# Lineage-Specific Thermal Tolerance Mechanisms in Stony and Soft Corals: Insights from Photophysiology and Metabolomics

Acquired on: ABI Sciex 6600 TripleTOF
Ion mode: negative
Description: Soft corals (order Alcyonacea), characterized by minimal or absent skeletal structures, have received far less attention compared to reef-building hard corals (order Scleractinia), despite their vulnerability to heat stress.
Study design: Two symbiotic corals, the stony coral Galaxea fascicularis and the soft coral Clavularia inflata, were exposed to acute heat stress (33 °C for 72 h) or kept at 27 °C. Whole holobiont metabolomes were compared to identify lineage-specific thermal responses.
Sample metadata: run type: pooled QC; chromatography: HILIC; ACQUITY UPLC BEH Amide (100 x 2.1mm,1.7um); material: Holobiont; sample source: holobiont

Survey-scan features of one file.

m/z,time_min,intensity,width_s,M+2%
109.004,0.10,6.0e6,5,-
124.999,0.10,1.3e6,13,-
98.976,0.19,9.7e5,17,-
103.015,0.20,1.4e7,8,-
110.036,0.22,3.9e6,7,-
91.030,0.23,1.2e7,5,-
112.999,0.24,3.0e6,5,-
103.015,0.29,1.4e7,7,-
91.030,0.29,1.2e7,3,-
93.009,0.29,1.1e7,3,-
128.968,0.29,9.7e6,5,-
109.004,0.29,6.3e6,15,-
746.840,0.32,1.5e7,3,-
710.531,0.32,1.3e7,3,-
709.324,0.32,1.2e7,3,-
483.034,0.32,9.3e6,3,-
321.033,0.32,8.3e6,4,-
520.001,0.32,5.7e6,3,-
521.044,0.32,5.1e6,3,-
420.061,0.32,5.1e6,3,-
434.059,0.32,4.9e6,3,-
395.145,0.33,1.5e7,3,-
392.079,0.33,1.5e7,3,-
799.170,0.33,1.5e7,3,-
711.530,0.33,1.5e7,3,-
512.013,0.33,1.4e7,3,-
390.082,0.33,1.3e7,3,-
320.689,0.33,1.3e7,5,-
843.150,0.33,1.2e7,3,-
395.904,0.33,1.2e7,3,-
805.164,0.33,1.2e7,3,-
448.056,0.33,1.1e7,3,-
837.144,0.33,1.1e7,4,-
417.079,0.33,1.1e7,3,-
839.140,0.33,1.0e7,3,-
490.001,0.33,1.0e7,2,-
446.076,0.33,9.7e6,3,-
284.067,0.33,8.9e6,3,-
711.320,0.33,8.7e6,3,-
701.219,0.33,8.3e6,3,-
